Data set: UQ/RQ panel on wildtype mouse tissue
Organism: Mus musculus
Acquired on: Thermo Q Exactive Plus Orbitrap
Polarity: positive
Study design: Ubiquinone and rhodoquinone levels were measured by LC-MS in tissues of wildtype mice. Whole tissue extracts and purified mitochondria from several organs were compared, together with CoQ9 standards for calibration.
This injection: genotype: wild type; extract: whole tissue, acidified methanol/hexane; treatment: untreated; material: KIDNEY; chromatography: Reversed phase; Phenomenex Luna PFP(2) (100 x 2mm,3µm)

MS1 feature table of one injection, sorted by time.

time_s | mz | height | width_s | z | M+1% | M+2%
342 | 852.608 | 2.2e4 | 4 | - | - | -
342 | 796.538 | 1.8e4 | 9 | - | - | -
343 | 752.531 | 4.6e4 | 50 | - | - | -
343 | 977.751 | 3.2e4 | 9 | 1 | 74 | -
343 | 744.569 | 2.5e4 | 32 | - | - | -
343 | 761.583 | 2.2e4 | 25 | - | - | -
343 | 828.546 | 2.8e4 | 27 | - | - | -
344 | 861.712 | 3.2e4 | 7 | - | - | -
344 | 790.541 | 2.0e4 | 5 | - | - | -
344 | 817.711 | 1.8e4 | 6 | - | - | -
344 | 610.627 | 4.4e4 | 4 | - | - | -
344 | 686.431 | 2.2e4 | 12 | - | - | -
345 | 882.769 | 4.2e4 | 6 | - | - | -
345 | 717.554 | 1.7e4 | 25 | - | - | -
346 | 672.529 | 3.8e4 | 307 | - | - | -
346 | 810.555 | 2.5e4 | 5 | - | - | -
346 | 765.526 | 2.2e4 | 21 | - | - | -
346 | 856.748 | 5.9e4 | 6 | 1 | 70 | -
346 | 950.812 | 2.8e4 | 12 | - | - | -
346 | 878.658 | 2.1e4 | 3 | - | - | -
346 | 751.540 | 2.0e4 | 9 | - | - | -
346 | 623.508 | 1.8e4 | 15 | - | - | -
346 | 727.464 | 1.8e4 | 35 | - | - | -
347 | 665.585 | 2.2e4 | 6 | 1 | 44 | -
347 | 830.725 | 5.3e4 | 4 | 1 | 50 | -
347 | 932.828 | 3.4e4 | 15 | - | - | -
347 | 852.648 | 1.9e4 | 6 | - | - | -
347 | 818.598 | 1.8e4 | 66 | - | - | -
348 | 972.820 | 2.2e4 | 4 | - | - | -
348 | 767.531 | 2.2e4 | 36 | - | - | -
348 | 782.569 | 2.0e4 | 30 | - | - | -
348 | 713.442 | 1.9e4 | 49 | - | - | -
348 | 702.408 | 1.8e4 | 6 | - | - | -
349 | 944.680 | 5.1e4 | 4 | - | - | -
349 | 930.824 | 1.9e4 | 5 | - | - | -
349 | 993.713 | 1.9e4 | 8 | - | - | -
349 | 983.676 | 4.6e4 | 9 | 1 | 67 | 64
349 | 723.517 | 2.1e4 | 7 | - | - | -
349 | 975.823 | 2.1e4 | 4 | - | - | -
349 | 796.522 | 2.0e4 | 9 | - | - | -
350 | 906.804 | 5.3e4 | 8 | - | - | -
350 | 839.636 | 2.7e4 | 2 | - | - | -
350 | 647.511 | 2.6e4 | 2 | - | - | -
350 | 810.562 | 2.5e4 | 6 | - | - | -
350 | 931.655 | 2.2e4 | 10 | - | - | -
350 | 753.529 | 2.0e4 | 4 | - | - | -
350 | 611.355 | 1.8e4 | 63 | - | - | -
350 | 794.613 | 1.8e4 | 3 | - | - | -
351 | 764.522 | 3.2e4 | 25 | - | - | -
351 | 636.665 | 2.1e4 | 6 | 1 | 50 | -
351 | 774.579 | 1.8e4 | 9 | - | - | -
351 | 610.612 | 4.8e4 | 8 | - | - | -
351 | 935.713 | 4.4e4 | 6 | - | - | -
351 | 955.708 | 3.4e4 | 7 | 1 | 62 | -
351 | 686.422 | 2.3e4 | 9 | - | - | -
351 | 621.631 | 2.3e4 | 10 | 1 | 58 | -
351 | 775.574 | 1.9e4 | 29 | - | - | -
351 | 930.691 | 1.8e4 | 3 | - | - | -
352 | 880.771 | 4.8e4 | 12 | - | - | -
352 | 796.539 | 1.8e4 | 18 | - | - | -
353 | 605.417 | 2.1e4 | 33 | - | - | -
353 | 611.605 | 1.7e4 | 7 | - | - | -
354 | 625.397 | 3.0e4 | 32 | - | - | -
354 | 682.490 | 2.3e4 | 12 | - | - | -
354 | 750.519 | 2.2e4 | 7 | 1 | 74 | -
354 | 767.535 | 2.0e4 | 18 | - | - | -
354 | 769.559 | 1.8e4 | 6 | - | - | -
354 | 883.733 | 4.1e4 | 3 | - | - | -
354 | 678.678 | 2.1e4 | 8 | 1 | 42 | -
355 | 600.494 | 3.7e4 | 2 | - | - | -
355 | 936.696 | 2.8e4 | 10 | - | - | -
355 | 777.582 | 2.0e4 | 12 | - | - | -
355 | 753.543 | 1.9e4 | 7 | - | - | -
355 | 915.724 | 6.7e4 | 19 | - | - | -
355 | 879.760 | 6.1e4 | 7 | - | - | -
355 | 794.633 | 4.7e4 | 4 | - | - | -
355 | 916.790 | 4.0e4 | 4 | - | - | -
355 | 878.742 | 3.6e4 | 4 | - | - | -
355 | 795.649 | 2.9e4 | 6 | - | - | -
355 | 884.717 | 2.8e4 | 6 | - | - | -
355 | 796.671 | 2.7e4 | 4 | - | - | -
355 | 827.728 | 2.5e4 | 4 | - | - | -
356 | 797.668 | 6.8e4 | 6 | 1 | 52 | -
356 | 792.714 | 6.6e4 | 6 | 1 | 43 | -
356 | 793.717 | 3.3e4 | 6 | - | - | -
356 | 642.370 | 2.7e4 | 31 | - | - | -
356 | 660.669 | 2.6e4 | 7 | 1 | 56 | -
356 | 702.530 | 2.3e4 | 7 | - | - | -
356 | 835.584 | 1.9e4 | 15 | 1 | 74 | -
356 | 661.507 | 1.9e4 | 6 | - | - | -
356 | 811.570 | 1.7e4 | 11 | - | - | -
357 | 907.663 | 4.8e4 | 16 | - | - | -
357 | 886.696 | 2.3e4 | 6 | - | - | -
357 | 813.639 | 6.5e4 | 6 | 1 | 63 | 24
358 | 933.672 | 6.9e4 | 16 | 1 | 62 | -
358 | 772.511 | 2.0e4 | 27 | - | - | -
359 | 935.687 | 5.4e4 | 15 | - | - | -
359 | 779.151 | 3.4e4 | 7 | 1 | 76 | 67
359 | 642.514 | 3.2e4 | 24 | - | - | -
359 | 658.516 | 2.9e4 | 6 | - | - | -
